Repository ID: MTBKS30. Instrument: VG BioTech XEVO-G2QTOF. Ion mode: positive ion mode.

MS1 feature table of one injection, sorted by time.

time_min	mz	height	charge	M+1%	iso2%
13.02	169.966	5.7e2	-	-	-
13.02	110.521	7.0e2	-	-	-
13.02	241.893	4.0e2	-	-	-
13.03	258.891	3.4e2	-	-	-
13.03	139.994	3.2e2	-	-	-
13.03	159.961	3.0e2	-	-	-
13.03	202.952	4.9e2	-	-	-
13.03	183.987	4.0e2	-	-	-
13.04	144.983	3.2e2	-	-	-
13.05	195.995	5.4e2	-	-	-
13.05	109.023	3.8e2	-	-	-
13.05	98.512	5.9e2	-	-	-
13.05	156.966	3.8e2	-	-	-
13.05	139.966	3.9e2	-	-	-
13.06	241.880	6.1e2	-	-	-
13.06	183.991	3.1e2	-	-	-
13.06	223.989	3.1e2	-	-	-
13.06	143.958	3.6e2	-	-	-
13.06	183.984	3.1e2	-	-	-
13.07	142.960	5.0e2	-	-	-
13.07	159.967	4.3e2	-	-	-
13.07	156.963	4.5e2	-	-	-
13.07	202.959	3.2e2	-	-	-
13.07	111.985	3.0e2	-	-	-
13.08	90.507	4.3e2	-	-	-
13.08	183.987	4.2e2	-	-	-
13.08	159.965	4.7e2	-	-	-
13.08	202.952	4.1e2	-	-	-
13.09	143.960	3.3e2	-	-	-
13.09	110.521	5.4e2	-	-	-
13.09	202.947	3.0e2	-	-	-
13.09	202.954	5.3e2	-	-	-
13.10	199.984	5.6e2	-	-	-
13.10	143.962	3.0e2	-	-	-
13.10	156.966	5.4e2	-	-	-
13.10	258.889	3.0e2	-	-	-
13.10	165.983	3.6e2	-	-	-
13.11	195.993	4.3e2	-	-	-
13.11	183.984	3.8e2	-	-	-
13.11	199.988	7.5e2	1	22	-
13.11	169.969	7.2e2	-	-	-
13.12	159.962	4.9e2	-	-	-
13.12	184.991	4.4e2	-	-	-
13.12	202.952	4.8e2	1	11	-
13.12	112.019	5.9e2	-	-	-
13.13	258.888	3.5e2	-	-	-
13.13	169.974	8.2e2	-	-	-
13.13	186.980	4.6e2	-	-	-
13.14	142.963	4.5e2	-	-	-
13.14	154.966	6.4e2	-	-	-
13.14	159.965	6.1e2	-	-	-
13.14	158.004	3.1e2	-	-	-
13.15	154.985	4.9e2	-	-	-
13.15	143.958	4.1e2	-	-	-
13.15	183.986	3.3e2	-	-	-
13.16	199.987	5.4e2	1	24	-
13.16	182.961	6.6e2	-	-	-
13.16	143.957	3.0e2	-	-	-
13.17	96.961	4.9e2	-	-	-
13.17	169.982	3.5e2	-	-	-
13.17	139.960	3.6e2	-	-	-
13.18	169.963	3.3e2	-	-	-
13.18	169.975	7.7e2	-	-	-
13.18	145.931	3.0e2	-	-	-
13.18	143.959	4.3e2	-	-	-
13.18	241.884	3.3e2	-	-	-
13.18	131.970	3.2e2	-	-	-
13.18	140.995	3.1e2	-	-	-
13.18	258.882	3.6e2	-	-	-
13.18	154.971	3.4e2	-	-	-
13.19	202.952	3.3e2	-	-	-
13.20	258.888	4.5e2	-	-	-
13.21	89.507	5.2e2	-	-	-
13.21	169.973	4.3e2	-	-	-
13.21	156.963	5.2e2	-	-	-
13.21	169.983	3.6e2	-	-	-
13.22	258.884	3.1e2	-	-	-
13.22	110.520	3.7e2	-	-	-
13.23	199.989	5.8e2	-	-	-
13.23	143.960	3.9e2	-	-	-
13.23	172.000	3.4e2	-	-	-
13.23	303.885	3.2e2	-	-	-
13.23	182.960	4.8e2	-	-	-
13.23	154.964	4.1e2	-	-	-
13.23	159.969	5.7e2	-	-	-
13.23	142.958	4.5e2	-	-	-
13.23	128.971	3.6e2	-	-	-
13.24	154.969	3.5e2	-	-	-
13.24	98.512	4.1e2	-	-	-
13.24	184.985	6.9e2	-	-	-
13.24	159.965	6.3e2	-	-	-
13.26	154.968	4.0e2	-	-	-
13.27	159.966	8.4e2	-	-	-
13.27	96.958	3.7e2	-	-	-
13.27	145.931	3.3e2	-	-	-
13.27	184.988	4.9e2	-	-	-
13.27	156.969	3.7e2	-	-	-
13.28	182.964	4.2e2	-	-	-
13.28	202.951	3.8e2	-	-	-
13.28	199.990	4.4e2	-	-	-
13.29	97.968	5.3e2	-	-	-
13.29	258.885	4.1e2	-	-	-
13.29	258.890	3.6e2	-	-	-
13.29	112.018	3.0e2	-	-	-
13.29	182.959	3.9e2	-	-	-
13.29	163.943	3.0e2	-	-	-
13.30	154.966	4.9e2	-	-	-
13.30	156.966	5.5e2	-	-	-
13.31	159.964	6.5e2	-	-	-
13.31	97.971	4.0e2	-	-	-
13.31	163.940	3.9e2	-	-	-
13.31	145.930	3.4e2	-	-	-
13.32	142.965	3.0e2	-	-	-
13.32	143.959	5.2e2	-	-	-
13.32	89.505	4.7e2	-	-	-
13.33	184.986	5.5e2	-	-	-
13.33	159.963	5.4e2	-	-	-
13.33	159.966	7.3e2	-	-	-
13.35	182.964	3.8e2	-	-	-
13.35	143.958	5.5e2	-	-	-
13.35	169.979	4.1e2	-	-	-
13.36	258.887	3.2e2	-	-	-
13.37	184.987	5.7e2	-	-	-
13.37	156.965	4.8e2	-	-	-
13.37	96.960	3.7e2	-	-	-
13.37	169.975	4.4e2	-	-	-
13.37	258.883	3.7e2	-	-	-
13.39	184.986	5.9e2	-	-	-
13.39	169.974	5.3e2	-	-	-
13.39	97.968	5.8e2	-	-	-
13.39	163.945	3.2e2	-	-	-
13.39	139.963	6.4e2	-	-	-
13.40	117.934	5.0e2	-	-	-
13.40	182.964	4.5e2	-	-	-
13.40	96.962	3.8e2	-	-	-
13.40	142.961	4.9e2	-	-	-
13.40	159.970	5.7e2	-	-	-
13.41	184.982	4.9e2	-	-	-
13.41	111.020	3.7e2	-	-	-
13.42	145.929	4.4e2	-	-	-
13.42	169.978	4.9e2	-	-	-
13.42	258.885	3.2e2	-	-	-
13.42	156.966	4.5e2	-	-	-
13.43	107.950	3.9e2	-	-	-
13.43	199.988	3.6e2	-	-	-
13.44	118.943	6.9e2	-	-	-
13.44	184.985	5.4e2	-	-	-
13.45	154.969	3.1e2	-	-	-
13.46	97.971	3.5e2	-	-	-
13.47	142.961	7.0e2	-	-	-
13.49	117.934	5.4e2	-	-	-
13.50	184.985	5.2e2	-	-	-
13.53	154.967	3.8e2	-	-	-
13.53	145.954	3.2e2	-	-	-
13.54	258.889	3.5e2	-	-	-
13.54	156.965	3.3e2	-	-	-
13.55	184.987	4.4e2	-	-	-
13.55	107.950	4.1e2	-	-	-
13.55	145.932	3.6e2	-	-	-
13.56	146.938	3.8e2	-	-	-
13.57	184.983	3.5e2	-	-	-
13.58	142.960	6.0e2	-	-	-
13.58	258.887	3.1e2	-	-	-
13.58	184.986	4.2e2	-	-	-
13.58	136.954	4.6e2	-	-	-
13.58	139.960	4.9e2	-	-	-
13.59	154.965	3.4e2	-	-	-
13.60	182.964	3.4e2	-	-	-
13.61	154.969	3.1e2	-	-	-
13.61	100.931	3.2e2	-	-	-
13.62	97.968	6.2e2	-	-	-
13.64	154.964	3.2e2	-	-	-
13.65	96.962	3.3e2	-	-	-
13.66	97.970	4.8e2	-	-	-
13.66	258.894	3.2e2	-	-	-
13.66	143.957	5.3e2	-	-	-
13.67	145.928	5.8e2	-	-	-
13.67	184.986	5.0e2	-	-	-
13.67	159.968	8.5e2	-	-	-
13.68	136.952	5.3e2	-	-	-
13.71	143.959	6.2e2	-	-	-
13.71	145.930	4.8e2	-	-	-
13.71	136.955	4.4e2	-	-	-
13.71	182.962	3.1e2	-	-	-
13.71	159.967	8.5e2	-	-	-
13.72	139.963	6.5e2	-	-	-
13.73	145.955	3.3e2	-	-	-
13.73	107.951	4.8e2	-	-	-
13.73	187.963	3.9e2	-	-	-
13.75	187.963	3.1e2	-	-	-
13.76	142.962	5.0e2	-	-	-
13.76	139.959	3.7e2	-	-	-
13.79	146.937	6.8e2	-	-	-
13.80	117.937	3.4e2	-	-	-
13.80	164.948	3.5e2	-	-	-
13.81	107.950	4.3e2	-	-	-
13.82	97.968	5.3e2	-	-	-
13.82	142.960	5.0e2	-	-	-
13.82	164.951	3.1e2	-	-	-
13.84	142.965	3.3e2	-	-	-
13.85	184.989	3.1e2	-	-	-
13.85	145.929	4.8e2	-	-	-
13.87	182.963	3.4e2	-	-	-
13.87	184.985	3.4e2	-	-	-
13.87	164.950	3.8e2	-	-	-
13.90	143.963	6.6e2	-	-	-
13.90	164.948	3.7e2	-	-	-
13.93	107.950	3.8e2	-	-	-
13.93	143.955	3.1e2	-	-	-
13.94	145.929	6.1e2	-	-	-
13.94	136.954	6.2e2	-	-	-
13.97	107.951	3.6e2	-	-	-
13.98	100.930	3.2e2	-	-	-
13.98	163.940	8.6e2	-	-	-
13.99	136.952	7.9e2	-	-	-
13.99	142.960	5.7e2	-	-	-
13.99	159.970	6.9e2	-	-	-
14.01	117.934	6.3e2	-	-	-
14.04	107.950	4.7e2	-	-	-
14.06	143.961	5.1e2	-	-	-
14.06	184.986	3.5e2	-	-	-
14.06	96.961	3.0e2	-	-	-
14.07	159.968	7.5e2	1	15	27
14.07	136.953	5.4e2	-	-	-
14.08	164.947	3.8e2	-	-	-
14.08	142.958	3.2e2	-	-	-
14.14	159.972	3.4e2	-	-	-
14.14	142.961	4.0e2	-	-	-
14.14	139.963	5.3e2	-	-	-
14.14	146.934	3.9e2	-	-	-
14.15	159.966	5.7e2	-	-	-
14.15	128.946	3.8e2	-	-	-
14.16	136.952	5.1e2	-	-	-
14.17	145.927	3.5e2	-	-	-
14.18	145.930	6.4e2	-	-	-
14.19	184.985	3.5e2	-	-	-
14.19	142.961	5.3e2	-	-	-
14.19	139.964	4.9e2	-	-	-
14.20	143.961	3.1e2	-	-	-
14.21	159.968	6.7e2	-	-	-
14.21	136.952	3.7e2	-	-	-
14.23	139.963	3.8e2	-	-	-
14.23	97.967	3.4e2	-	-	-
14.23	182.984	7.2e2	-	-	-
14.23	107.950	4.4e2	-	-	-
14.24	145.927	3.8e2	-	-	-
14.24	113.965	6.8e2	-	-	-
14.25	142.961	4.8e2	-	-	-
14.25	136.949	3.1e2	-	-	-
14.25	143.958	4.7e2	-	-	-
14.27	143.955	3.2e2	-	-	-
14.28	97.968	4.2e2	-	-	-
14.29	142.960	3.6e2	-	-	-
14.31	145.929	5.4e2	-	-	-
14.31	142.957	3.2e2	-	-	-
14.34	139.965	3.1e2	-	-	-
14.34	136.954	3.8e2	-	-	-
14.34	143.961	3.7e2	-	-	-
14.35	139.963	4.2e2	-	-	-
14.36	159.970	4.2e2	-	-	-
14.38	136.954	4.1e2	-	-	-
14.38	117.930	3.7e2	-	-	-
14.38	113.963	7.4e2	-	-	-
14.38	107.950	5.4e2	-	-	-
14.40	184.988	3.5e2	-	-	-
14.42	145.929	5.6e2	-	-	-
14.43	159.968	5.4e2	-	-	-
14.43	113.962	6.8e2	-	-	-
14.43	107.951	4.5e2	-	-	-
14.47	159.969	4.0e2	-	-	-
14.48	159.966	5.7e2	-	-	-
14.48	117.934	5.7e2	-	-	-
14.49	159.970	3.8e2	-	-	-
14.51	113.963	8.3e2	-	-	-
14.51	184.985	3.0e2	-	-	-
14.52	145.925	3.0e2	-	-	-
14.52	142.961	4.0e2	-	-	-
14.53	117.935	5.7e2	-	-	-
14.54	146.936	3.1e2	-	-	-
14.56	143.958	5.0e2	-	-	-
14.56	182.984	5.5e2	-	-	-
14.57	182.987	4.4e2	-	-	-
14.57	145.930	3.9e2	-	-	-
14.57	184.985	3.1e2	-	-	-
14.58	107.950	4.9e2	-	-	-
14.59	145.932	3.0e2	-	-	-
14.60	145.929	4.4e2	-	-	-
14.60	139.963	4.7e2	-	-	-
14.60	143.959	5.5e2	-	-	-
14.63	96.960	3.3e2	-	-	-
14.63	145.926	4.1e2	-	-	-
14.68	145.931	5.2e2	-	-	-
14.68	97.968	3.9e2	-	-	-
14.69	159.963	4.1e2	-	-	-
14.71	142.960	3.6e2	-	-	-
14.71	96.962	3.3e2	-	-	-
14.71	146.936	3.0e2	-	-	-
14.72	159.969	4.3e2	-	-	-
14.76	145.929	4.8e2	-	-	-
14.78	139.962	4.0e2	-	-	-
14.79	182.986	5.0e2	-	-	-
14.79	142.961	4.0e2	-	-	-
14.80	159.966	6.0e2	-	-	-
14.81	163.940	8.3e2	-	-	-
14.82	117.935	4.2e2	-	-	-
14.82	96.960	3.9e2	-	-	-
14.82	146.936	3.0e2	-	-	-
14.82	159.964	3.3e2	-	-	-
14.85	182.966	3.6e2	-	-	-
14.87	159.967	4.4e2	-	-	-
14.87	143.959	5.1e2	-	-	-
14.89	113.965	5.2e2	-	-	-
14.89	145.933	3.0e2	-	-	-
14.90	145.926	3.5e2	-	-	-
14.90	143.958	4.8e2	-	-	-
14.90	159.968	6.1e2	-	-	-
14.92	117.935	5.2e2	-	-	-
14.92	142.960	3.1e2	-	-	-
14.92	182.987	5.4e2	-	-	-
14.92	159.971	3.2e2	-	-	-
14.93	142.966	3.2e2	-	-	-
14.93	146.937	3.2e2	-	-	-
14.96	143.956	4.2e2	-	-	-
14.97	142.963	3.1e2	-	-	-
